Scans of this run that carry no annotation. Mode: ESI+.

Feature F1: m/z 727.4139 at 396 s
155.0825   19; 169.1323   20; 183.1458   102; 194.0526   58; 197.1307   22; 203.0987   26; 211.1428   110; 211.1796   26; 212.1028   33; 216.1438   20; 217.1293   19; 227.1048   43; 229.1536   999; 230.1132   40; 230.1575   151; 244.1276   64; 245.1141   65; 261.1332   767; 262.1365   91; 289.1274   699; 290.1321   82; 291.1265   19; 326.2087   20; 342.2370   27; 344.1767   20; 386.1816   170; 387.1801   64; 439.2902   112; 440.2066   21; 440.2431   20; 440.2961   20; 473.2762   38; 488.2232   19; 499.2703   58; 500.2654   19; 583.3223   19

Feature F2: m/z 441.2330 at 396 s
110.0683   55; 117.0578   53; 120.0780   75; 133.0561   49; 136.0746   53; 139.0979   44; 141.1386   46; 159.1174   51; 165.0568   47; 165.0991   50; 166.0872   59; 169.0856   79; 176.0657   48; 179.1200   97; 181.0644   48; 184.1337   159; 187.1058   56; 188.0688   72; 194.0758   44; 196.0923   64; 199.0700   44; 199.0888   56; 205.1036   50; 209.1307   52; 210.0787   50; 211.1040   56; 213.0879   494; 225.0957   54; 229.0861   60; 230.0780   66; 230.1132   999; 231.1169   55; 268.1276   59; 283.1400   49; 311.1179   53; 370.1430   48

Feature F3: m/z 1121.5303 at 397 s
183.1427   18; 215.1425   17; 229.1546   61; 230.1144   68; 244.1295   41; 245.1103   47; 252.1359   32; 274.0902   32; 337.2247   108; 338.2245   55; 339.2195   19; 341.1773   23; 344.1779   45; 359.1495   32; 360.1905   39; 365.2194   160; 366.2213   86; 373.1721   22; 376.1883   25; 397.1968   21; 440.2490   37; 583.3215   48; 594.2311   19; 594.3207   295; 595.3228   227; 596.3274   42; 871.4377   33; 923.4224   21; 926.5063   25; 1007.4894   28; 1104.4949   70; 1105.5192   53; 1106.5081   20; 1119.4519   27; 1119.4955   37; 1121.5269   999

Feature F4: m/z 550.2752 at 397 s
133.0587   68; 136.0732   47; 147.0755   54; 155.0819   186; 159.0872   33; 167.0847   34; 183.1476   352; 184.1506   42; 195.0748   51; 198.0912   35; 211.1450   56; 213.0846   180; 217.1323   44; 229.1539   383; 230.1119   999; 230.1551   42; 231.1169   142; 234.1083   63; 240.1690   108; 241.0846   108; 244.0944   91; 244.1225   50; 246.1294   31; 252.1314   231; 337.2225   599; 338.2219   109; 359.1600   339; 360.1625   87; 365.2157   233; 366.2215   54; 369.1403   47; 399.2070   38; 484.1735   40; 484.2870   34; 506.2255   69; 548.2736   34

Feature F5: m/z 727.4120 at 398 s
120.0817   81; 171.0729   60; 183.1498   124; 186.1217   74; 187.1044   76; 195.1142   86; 201.1230   68; 211.1382   81; 212.0971   70; 213.0829   75; 213.1108   56; 217.1310   104; 229.1527   999; 230.1146   83; 230.1566   107; 233.1263   51; 239.1732   118; 243.1310   71; 244.1266   249; 245.1130   307; 261.1332   736; 262.1339   122; 263.1387   126; 286.1674   87; 289.1286   549; 326.1639   56; 342.2321   51; 358.1811   62; 386.1808   159; 439.2952   110; 440.2484   60; 473.2755   80; 487.2807   62; 499.2613   93; 580.2620   55; 583.3212   57

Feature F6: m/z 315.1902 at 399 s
97.0162   42; 110.0330   36; 110.0705   45; 112.0981   37; 117.0685   39; 118.0682   36; 128.0442   48; 128.1059   112; 132.0802   56; 132.0978   56; 135.0296   64; 144.0419   47; 152.0550   999; 153.0398   161; 154.0282   35; 154.0467   57; 154.1591   135; 155.1608   51; 156.0995   109; 165.1314   47; 166.1255   38; 178.0570   158; 179.0629   55; 185.0707   80; 188.0524   37; 188.0740   43; 197.1261   53; 200.1656   342; 201.1649   40; 206.0525   412; 207.0613   51; 222.1164   43; 251.0744   41; 271.1069   37; 273.1324   348; 274.1397   62

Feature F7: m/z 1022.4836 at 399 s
197.1261   81; 229.1559   94; 230.1123   93; 244.1269   64; 245.1154   251; 274.0895   65; 284.1226   139; 326.2074   49; 344.1785   83; 373.1670   58; 383.1930   136; 384.1974   58; 397.2079   212; 411.1908   52; 428.1410   80; 468.2774   142; 496.2767   386; 497.2768   148; 567.3569   61; 583.3260   108; 595.3419   248; 596.3572   97; 625.3185   80; 724.3830   112; 781.4493   49; 793.4165   56; 825.4438   92; 826.3510   66; 827.4288   77; 924.4287   57; 924.5078   402; 925.4999   205; 926.5070   71; 1019.4784   170; 1020.4832   115; 1022.4823   999

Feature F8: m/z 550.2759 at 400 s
116.0709   124; 120.0781   217; 130.0453   164; 133.0811   130; 136.0777   108; 155.0798   204; 159.0898   233; 173.1183   109; 175.1090   183; 183.1475   370; 185.0930   186; 187.1028   105; 195.0734   130; 197.1254   199; 201.1225   151; 213.0866   161; 215.1366   201; 217.1332   207; 226.1203   106; 227.1016   129; 229.1526   999; 230.1120   902; 231.1165   124; 240.0967   108; 240.1697   108; 241.0835   208; 244.0926   192; 244.1303   137; 245.1011   231; 245.1314   120; 268.1305   111; 303.0937   207; 337.2190   320; 338.2268   107; 359.1616   164; 365.2206   155

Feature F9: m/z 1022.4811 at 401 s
169.1321   61; 197.1226   45; 229.1529   56; 244.1279   59; 245.1146   195; 274.0923   86; 284.1213   109; 369.2081   57; 383.1932   176; 384.1951   46; 397.2064   170; 429.2347   42; 468.2810   86; 496.2776   421; 497.2841   68; 542.3187   37; 567.3521   63; 583.3214   69; 595.3430   232; 596.3464   98; 597.3482   40; 625.3124   88; 724.3912   78; 725.3921   51; 781.4561   49; 782.4581   59; 825.4321   74; 827.4296   59; 906.4970   45; 923.4205   44; 924.5032   314; 925.5046   164; 926.5019   46; 1019.4908   98; 1020.4853   74; 1022.4817   999

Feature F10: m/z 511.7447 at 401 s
116.0716   169; 120.0786   107; 156.1030   98; 183.1481   111; 184.1006   109; 185.1685   100; 197.1284   157; 201.1216   440; 217.1157   90; 229.1246   103; 229.1479   85; 230.1153   85; 235.1083   111; 243.1353   107; 244.1283   92; 245.1128   155; 256.1268   99; 258.1033   136; 266.1504   224; 267.1456   86; 281.1482   999; 283.1273   228; 284.1228   684; 300.1538   229; 312.1534   477; 330.1611   143; 369.2123   378; 370.2202   88; 383.1929   198; 384.1919   109; 385.1662   120; 397.2070   523; 411.2234   103; 429.2330   126; 468.2827   179; 496.2752   325

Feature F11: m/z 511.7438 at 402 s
102.0523   115; 116.0682   208; 126.0528   127; 155.0831   188; 173.1285   98; 183.1095   151; 183.1466   94; 197.1279   103; 201.1212   545; 207.1105   110; 211.1440   127; 229.1193   151; 229.1523   156; 245.1134   175; 255.1281   93; 266.1513   262; 281.1481   576; 282.1517   144; 283.1265   586; 284.1230   999; 284.1566   150; 285.1269   96; 300.1563   280; 312.1551   456; 313.1559   234; 330.1636   347; 342.1826   113; 369.2107   454; 383.1898   147; 397.2095   512; 398.2102   146; 400.1451   97; 429.2398   106; 468.2786   235; 496.2740   470; 497.2819   182

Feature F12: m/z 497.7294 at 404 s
116.0688   999; 117.0716   70; 120.0783   164; 136.0725   550; 140.1410   98; 147.0723   102; 175.0898   68; 183.1464   88; 185.0556   75; 198.0839   76; 201.1231   89; 211.1429   106; 215.1397   90; 227.1105   67; 229.1521   123; 231.0624   106; 233.1273   343; 233.1663   173; 234.1274   76; 244.0909   341; 248.0888   283; 253.2250   84; 261.1212   141; 262.1026   114; 279.1333   147; 313.1155   130; 331.1264   85; 359.1184   378; 374.1279   78; 391.1590   109; 409.1718   85; 443.1523   76; 456.1725   92; 460.1830   97; 461.1684   184; 478.1912   150

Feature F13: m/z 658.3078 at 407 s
116.0721   11; 120.0797   12; 148.0590   11; 173.0866   12; 177.1133   12; 183.1490   12; 187.1053   11; 199.1070   21; 200.1064   11; 211.1385   11; 217.1307   20; 227.1010   67; 229.1541   35; 239.1384   11; 240.1044   11; 244.1326   14; 245.1120   999; 246.1154   116; 247.1135   18; 263.1463   10; 267.1318   287; 268.1360   63; 269.1391   10; 284.1253   24; 290.1927   10; 330.1508   13; 337.2140   12; 344.1787   10; 386.1992   11; 392.1829   13; 397.2032   16; 414.2069   18

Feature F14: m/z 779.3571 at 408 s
136.0763   53; 147.0721   23; 159.0742   34; 183.1482   22; 197.1270   19; 203.1021   177; 204.1083   16; 211.1443   22; 217.1179   24; 225.1208   25; 226.1141   18; 227.1059   28; 229.1185   16; 229.1540   78; 230.1132   29; 244.1291   77; 245.1113   18; 267.1288   22; 340.1510   29; 344.1819   53; 345.1783   25; 366.1649   33; 383.1909   60; 408.1843   24; 411.1868   126; 412.1878   44; 413.1873   16; 511.2117   23; 551.2430   30; 610.2882   46; 634.2924   27; 662.2799   24; 680.2890   392; 681.2934   154; 682.2979   44; 779.3593   999

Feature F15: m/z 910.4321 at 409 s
136.0739   7; 155.0790   17; 187.0693   7; 211.1476   11; 212.0971   8; 215.1371   17; 229.1548   58; 230.1144   15; 230.1582   15; 244.1319   18; 245.1131   22; 286.1699   15; 326.1678   7; 331.1672   7; 332.1398   8; 359.1551   16; 360.1537   7; 365.2181   7; 367.2224   8; 383.2268   85; 384.2351   68; 385.2353   16; 405.2085   29; 406.1892   10; 428.2135   14; 507.2339   12; 531.2997   8; 537.2375   8; 583.3259   9; 585.2461   7; 649.3301   21; 681.3021   8; 797.3428   95; 798.3544   53; 908.4488   12; 910.4340   999

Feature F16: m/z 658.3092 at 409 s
116.0701   10; 148.0605   24; 155.0800   14; 159.0971   12; 170.0797   25; 171.0724   13; 173.0906   25; 183.1446   27; 187.1056   14; 199.1042   17; 200.0969   12; 211.1435   25; 218.1340   14; 227.1004   42; 229.1529   19; 230.1105   13; 239.1403   17; 244.1314   23; 245.1116   999; 246.1171   114; 247.1164   27; 263.1400   12; 267.1328   346; 268.0893   11; 268.1383   38; 284.1227   14; 299.1747   14; 303.1834   18; 326.1965   11; 330.1726   11; 331.1805   11; 332.1523   15; 343.1586   10; 344.1807   24

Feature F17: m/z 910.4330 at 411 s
136.0779   30; 155.0736   32; 183.1470   45; 203.1023   33; 226.1172   39; 229.1557   230; 230.1127   72; 230.1582   53; 244.1272   114; 245.1115   165; 248.1267   28; 262.1121   28; 293.1308   36; 294.1444   30; 329.1851   29; 340.1654   30; 341.1589   37; 342.1861   32; 344.1810   56; 355.1649   29; 359.1531   49; 360.1973   28; 384.2330   63; 398.2050   29; 411.1865   57; 428.2158   43; 555.3216   31; 574.2442   29; 583.3280   45; 638.3452   28; 673.3510   28; 797.3450   56; 798.3253   33; 798.3647   34; 908.4388   50; 910.4300   999

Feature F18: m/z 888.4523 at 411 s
155.0817   138; 211.1424   79; 215.1412   61; 216.1456   66; 217.0811   57; 217.1305   64; 229.1544   754; 230.1194   59; 230.1591   73; 244.1335   126; 245.1302   95; 252.1341   78; 274.0916   58; 284.1258   56; 286.1769   295; 287.1789   69; 311.1659   84; 316.1436   77; 316.1838   57; 344.1833   153; 357.1765   83; 359.1580   354; 365.2223   60; 383.2285   999; 384.2320   181; 411.1672   62; 430.2303   67; 431.2162   97; 440.2320   68; 458.1814   59; 506.2287   72; 507.2365   80; 526.2459   68; 627.3400   65; 885.4752   165; 886.4576   127

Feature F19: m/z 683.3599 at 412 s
133.0590   20; 213.0869   105; 214.0903   11; 214.1047   13; 229.1536   23; 230.1127   999; 231.1160   109; 232.1208   20; 242.1032   11; 244.1289   17; 327.1911   44; 329.1836   23; 355.1845   119; 356.1904   27; 454.2508   17; 622.0339   15

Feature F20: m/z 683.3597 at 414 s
133.0584   31; 213.0854   94; 214.1062   15; 229.1523   15; 230.1123   999; 231.1161   104; 244.1319   14; 327.1899   38; 328.1935   12; 329.1800   30; 355.1861   117; 356.1844   20

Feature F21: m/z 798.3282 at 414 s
133.0841   19; 159.0776   19; 203.1027   49; 211.1461   19; 215.1430   20; 217.1162   17; 229.1536   56; 230.1138   38; 244.1286   58; 245.1160   17; 263.1374   15; 290.1447   17; 326.2038   19; 362.1312   24; 372.1494   46; 383.1985   17; 388.1432   22; 397.1844   27; 411.1839   46; 433.1780   16; 441.1690   53; 459.1844   610; 460.1870   129; 461.1895   36; 528.2006   29; 556.2026   32; 557.1933   32; 574.2124   135; 575.2144   63; 596.2389   31; 711.2994   59; 712.3033   20; 736.3406   16; 780.3208   42; 781.3276   16; 798.3281   999

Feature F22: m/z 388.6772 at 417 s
129.0627   26; 132.0799   35; 136.0739   631; 137.0765   75; 141.0659   49; 159.0759   242; 159.1161   30; 160.0765   37; 185.0901   62; 187.0699   50; 188.0688   92; 188.1401   116; 197.1277   911; 198.1305   88; 203.1020   999; 204.1049   70; 205.1091   28; 211.1486   36; 223.1402   27; 225.1216   218; 229.0908   26; 229.1171   46; 233.1257   47; 245.1590   43; 273.1025   55; 276.1307   27; 277.1544   114; 294.1461   64; 300.1521   29; 337.2523   56; 340.1508   129; 348.1562   32; 355.2637   127; 365.1819   31; 366.1683   60; 383.1927   72

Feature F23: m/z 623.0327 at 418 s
155.0802   53; 183.1462   201; 201.1213   112; 206.0560   123; 211.1055   48; 211.1436   194; 228.1320   211; 229.1518   185; 269.9350   50; 273.1341   248; 284.1249   140; 285.1265   53; 289.9439   63; 301.1276   178; 311.9480   50; 312.1543   100; 319.1454   48; 331.9514   57; 347.1414   65; 351.9607   81; 353.9532   53; 369.2113   57; 393.9698   198; 397.2073   95; 413.9755   156; 415.9734   119; 455.9871   221; 457.9816   50; 475.9946   241; 477.9885   455; 496.2743   46; 540.0060   999; 541.0044   115; 558.0142   313; 559.0206   52; 623.0317   971

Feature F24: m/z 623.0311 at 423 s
120.0788   40; 183.1501   101; 201.1212   62; 228.1331   132; 229.1524   244; 269.9342   45; 273.1350   59; 281.1486   39; 284.1251   114; 287.9500   59; 289.9474   44; 312.1544   54; 329.9556   42; 331.9533   122; 333.9486   53; 347.1360   85; 351.9572   74; 353.9560   75; 354.9339   46; 369.2100   41; 373.9651   48; 391.9716   56; 393.9694   262; 397.2097   55; 413.9749   149; 415.9689   145; 455.9855   217; 457.9865   41; 475.9911   190; 477.9874   429; 478.9855   43; 540.0051   987; 541.0067   108; 558.0161   257; 602.0242   40; 623.0304   999

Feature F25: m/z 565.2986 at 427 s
132.1004   29; 133.0575   57; 175.0839   29; 193.0960   799; 194.1000   129; 198.1199   24; 213.0881   128; 215.1407   36; 221.0913   342; 222.0918   33; 226.1174   476; 227.0989   38; 227.1228   27; 229.1539   45; 230.1119   999; 231.1155   89; 243.1319   69; 244.1317   37; 245.1156   29; 314.1377   25; 318.1450   47; 337.1624   34; 339.2032   148; 340.2060   32; 356.2147   52; 423.2224   24; 440.2476   24; 446.2033   181; 447.2018   55; 468.2433   256; 469.2485   68; 470.2486   27; 553.3325   30; 559.2831   93; 560.2919   33; 563.3751   33

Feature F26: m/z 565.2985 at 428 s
115.0832   33; 133.0598   34; 169.1313   26; 193.0958   802; 194.0999   92; 197.1291   31; 198.1226   63; 213.0875   155; 215.1393   21; 221.0907   304; 222.0923   44; 226.1171   350; 227.1151   44; 230.1127   999; 231.1146   104; 232.1185   26; 243.1338   32; 244.1285   20; 318.1465   51; 329.1763   19; 335.1687   53; 339.2041   114; 340.2058   33; 356.2110   21; 371.1921   22; 440.2501   35; 446.2009   150; 447.2059   34; 448.2053   20; 451.2169   35; 468.2435   226; 469.2509   76; 553.3383   19; 559.2889   51; 560.2889   31; 565.2933   25

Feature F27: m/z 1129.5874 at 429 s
221.0931   395; 226.1201   186; 229.1528   62; 230.1135   180; 245.1143   56; 274.0947   56; 318.1479   67; 326.2093   61; 329.1820   55; 335.1720   58; 339.1986   80; 344.1827   58; 345.1885   63; 356.2138   60; 373.1773   60; 446.2038   505; 447.1986   86; 455.2849   131; 468.2435   215; 469.2424   108; 527.2830   73; 531.2911   77; 559.2886   421; 560.2845   173; 583.3317   55; 688.2518   57; 688.3308   999; 689.3315   417; 690.3304   146; 773.4059   61; 801.4105   978; 802.4229   356; 803.4223   91; 900.4866   485; 901.4773   309; 902.4812   152

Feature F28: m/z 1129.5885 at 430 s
193.0972   94; 204.0788   76; 215.1390   77; 221.0976   268; 226.1187   100; 229.1547   152; 230.1161   235; 244.1283   147; 245.1080   134; 279.1445   84; 329.1754   100; 331.1654   99; 335.1694   113; 339.2038   110; 344.1852   159; 355.1680   80; 360.1916   95; 376.1927   111; 418.2094   94; 446.2018   464; 447.2093   86; 468.2529   167; 504.2512   94; 559.2823   492; 560.2935   215; 646.3055   92; 688.3356   999; 689.3306   325; 691.3037   76; 801.4154   743; 802.4180   366; 803.4059   124; 834.3420   72; 900.4828   386; 901.4919   158; 902.5040   78

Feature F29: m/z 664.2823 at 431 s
116.0664   61; 120.0795   53; 127.0891   53; 136.0748   531; 183.1527   122; 184.1151   59; 185.0887   81; 186.1314   52; 187.1134   77; 199.1056   53; 203.1024   999; 204.1008   90; 209.1261   56; 215.0802   63; 215.1362   90; 217.0939   60; 226.1181   70; 227.1010   54; 229.1555   256; 230.1162   99; 235.1062   65; 244.1285   154; 245.1168   99; 247.0714   92; 259.1594   53; 263.1496   57; 284.1295   54; 302.1503   75; 310.0974   57; 312.1392   55; 315.1343   55; 358.1709   69; 408.1853   53; 622.0280   65; 661.3481   73; 662.3268   62

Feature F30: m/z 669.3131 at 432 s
120.0787   84; 129.0999   27; 130.0645   28; 133.0840   37; 136.0756   339; 137.0788   34; 148.0660   21; 155.0790   34; 170.0605   33; 184.1526   22; 186.1187   22; 201.1212   47; 202.0871   27; 203.1062   24; 211.1395   50; 227.0994   54; 228.1356   42; 229.1530   109; 230.1114   39; 230.1642   21; 234.1472   151; 244.1279   84; 245.1127   999; 246.1174   117; 261.1573   25; 262.1396   54; 284.1240   34; 312.1560   23; 315.1681   29; 340.1661   26; 369.2165   24; 397.2101   24; 408.1737   51; 425.2025   34; 466.2377   30; 473.2719   24

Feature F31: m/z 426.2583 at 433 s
101.9977   35; 107.0863   35; 116.0687   45; 120.0794   55; 132.0796   39; 142.9443   50; 169.1264   89; 183.1457   53; 184.1289   92; 185.0656   67; 197.1327   92; 199.0972   71; 202.1252   35; 207.1082   53; 215.1378   999; 216.1410   110; 221.1703   39; 227.0786   224; 235.1090   60; 247.1408   41; 248.1019   51; 265.1184   61; 265.1693   38; 267.0890   37; 272.9012   36; 278.1863   35; 280.1559   35; 294.1560   55; 309.1846   43; 318.1595   39; 322.2356   40; 333.6697   40; 340.1679   45; 352.1237   58; 355.2594   35; 380.2057   42

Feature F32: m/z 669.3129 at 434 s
116.0658   37; 120.0810   58; 136.0745   274; 148.0601   35; 155.0770   97; 183.1481   87; 185.1078   29; 201.1185   29; 209.0808   28; 211.1397   40; 212.1021   41; 217.1359   47; 226.1125   28; 229.1535   134; 230.1097   56; 234.1474   131; 235.1506   38; 241.0946   31; 244.0952   32; 244.1288   42; 245.1123   999; 246.1123   171; 261.1247   50; 262.1424   44; 263.1441   35; 284.1200   49; 296.1402   36; 313.1401   30; 315.1656   33; 342.1815   43; 345.1517   47; 369.2069   30; 408.1706   47; 409.2397   28; 414.1428   36; 622.0255   30

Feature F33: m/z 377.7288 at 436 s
120.0836   40; 130.0467   88; 141.0613   63; 147.0769   234; 169.1334   79; 170.0609   129; 171.0630   105; 174.1259   892; 175.1330   86; 188.1424   564; 189.0765   124; 189.1475   111; 198.1218   46; 204.1355   50; 211.0769   40; 213.1027   47; 216.0984   50; 227.1044   138; 233.1263   54; 244.1262   308; 259.1117   47; 261.1018   61; 271.1370   42; 287.1455   57; 287.2100   999; 288.1030   49; 288.2152   166; 311.1212   57; 315.1619   55; 315.2077   720; 316.2103   139; 318.1001   68; 329.1275   60; 330.1242   52; 357.1201   151; 358.1739   51

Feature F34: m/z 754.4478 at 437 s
147.0750   36; 169.1307   95; 170.1336   20; 174.1252   115; 175.1306   25; 187.1081   29; 188.1426   82; 197.1296   53; 211.1417   21; 212.1016   27; 213.0930   24; 215.1384   33; 227.1069   39; 229.1525   77; 230.1117   42; 244.1284   999; 245.1299   97; 284.1262   29; 287.2111   330; 288.2144   67; 315.2070   533; 316.2089   125; 330.2080   21; 344.1818   27; 346.1788   34; 404.1834   27; 411.1869   30; 412.2594   164; 413.2599   51; 440.2483   137; 441.2523   43; 473.2691   36; 483.3305   31; 511.3295   108; 512.3240   31; 629.2477   21

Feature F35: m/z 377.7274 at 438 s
120.0800   48; 130.0491   45; 147.0763   191; 148.0791   34; 155.0834   36; 169.1303   78; 170.0591   65; 171.0603   36; 174.1265   531; 175.1367   46; 176.1483   30; 188.1419   479; 189.0730   45; 189.1436   108; 211.0907   36; 217.1348   29; 227.1029   133; 228.1059   32; 244.1284   360; 245.1337   34; 259.2112   35; 260.2199   34; 275.2068   35; 287.2112   999; 288.2163   150; 311.1139   39; 315.1101   30; 315.2052   719; 316.2086   165; 318.2197   32; 329.1296   46; 333.0624   32; 333.2340   31; 357.2857   47; 375.1353   44; 375.2267   48

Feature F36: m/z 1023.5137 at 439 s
147.0787   56; 173.0897   62; 183.1514   55; 203.1007   56; 213.1235   48; 217.1195   59; 218.1347   51; 229.1540   274; 230.1150   83; 230.1584   48; 242.1497   45; 244.1257   187; 245.1168   181; 246.1122   44; 274.0918   164; 292.1008   43; 326.2031   91; 329.1848   48; 357.1740   61; 360.1995   46; 373.1794   75; 383.2261   61; 384.2321   49; 409.2523   51; 455.2656   46; 541.2990   45; 579.2828   44; 583.3238   87; 626.3490   45; 657.2493   61; 682.3861   44; 827.4362   120; 828.4089   54; 911.4002   51; 911.4507   85; 1023.5205   999

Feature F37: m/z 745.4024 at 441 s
116.0691   144; 211.1422   134; 215.1377   999; 216.1397   99; 229.1544   883; 230.1151   227; 244.1296   565; 245.1250   131; 246.1345   125; 283.1277   143; 300.1606   114; 302.1668   172; 308.1917   130; 316.1836   215; 323.1364   130; 326.2025   162; 353.1738   104; 360.1911   112; 374.1751   144; 383.2256   100; 397.1957   126; 411.1805   272; 420.1385   116; 437.2034   158; 440.2443   183; 462.2210   114; 480.2079   140; 497.2340   171; 525.2301   480; 526.2425   112; 537.2940   121; 610.3301   134; 638.3495   485; 639.3448   151; 700.3888   159; 701.3933   126

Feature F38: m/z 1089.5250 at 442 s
116.0706   58; 229.1559   85; 233.1277   192; 234.1367   59; 245.1104   97; 261.1228   569; 262.1279   153; 343.1665   48; 344.1883   43; 346.2094   38; 374.2082   75; 376.1859   999; 377.1898   159; 378.1878   43; 440.2564   42; 454.1927   595; 455.1964   188; 472.2302   40; 489.2661   160; 490.2854   49; 493.2822   38; 555.2536   54; 555.2986   37; 573.2648   84; 574.2695   38; 583.2512   41; 583.3217   45; 594.3297   47; 601.2589   771; 602.2656   346; 603.2631   69; 641.2443   37; 696.3342   61; 714.3476   313; 715.3439   135; 974.4737   60

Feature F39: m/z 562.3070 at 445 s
120.0810   163; 126.0535   110; 170.0579   110; 170.1176   193; 181.1040   116; 183.1091   130; 199.1056   514; 200.1075   178; 215.1369   149; 217.1331   336; 227.1019   818; 229.1149   410; 229.1524   222; 230.1142   189; 244.1261   141; 245.1281   999; 246.1319   159; 270.1460   112; 295.1659   581; 326.1752   224; 342.1844   251; 344.1808   743; 345.1788   120; 358.2137   264; 375.2424   126; 389.2118   122; 392.2206   183; 427.2663   135; 455.2305   114; 455.2657   264; 456.2634   166; 458.2760   136; 486.2715   380; 487.2723   112; 539.2865   118; 555.3267   175

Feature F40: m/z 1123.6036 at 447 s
227.0988   95; 229.1181   63; 247.1303   53; 295.1642   571; 296.1700   95; 314.1857   155; 338.1362   52; 342.1792   114; 344.1792   800; 345.1844   157; 392.2156   615; 393.2217   188; 394.2172   49; 454.2310   116; 455.2173   111; 455.2643   124; 456.2684   72; 472.2386   443; 473.2434   126; 511.2892   330; 512.2960   125; 539.2860   999; 540.2874   415; 541.2896   94; 583.3239   561; 584.3307   170; 585.3304   100; 652.3710   909; 653.3739   297; 654.3771   91; 669.3970   70; 670.3979   68; 780.4269   406; 781.4313   190; 798.3399   57; 926.5026   50

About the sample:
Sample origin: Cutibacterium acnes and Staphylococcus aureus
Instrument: maXis
Run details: method: C18 reversed phase, ESI positive, maXis Q-TOF; treatment: coculture; material: culture supernatant XAD16 extract; setting: anaerobic culture; strain: KPA171202 and JE2; medium: BHI liquid medium
Data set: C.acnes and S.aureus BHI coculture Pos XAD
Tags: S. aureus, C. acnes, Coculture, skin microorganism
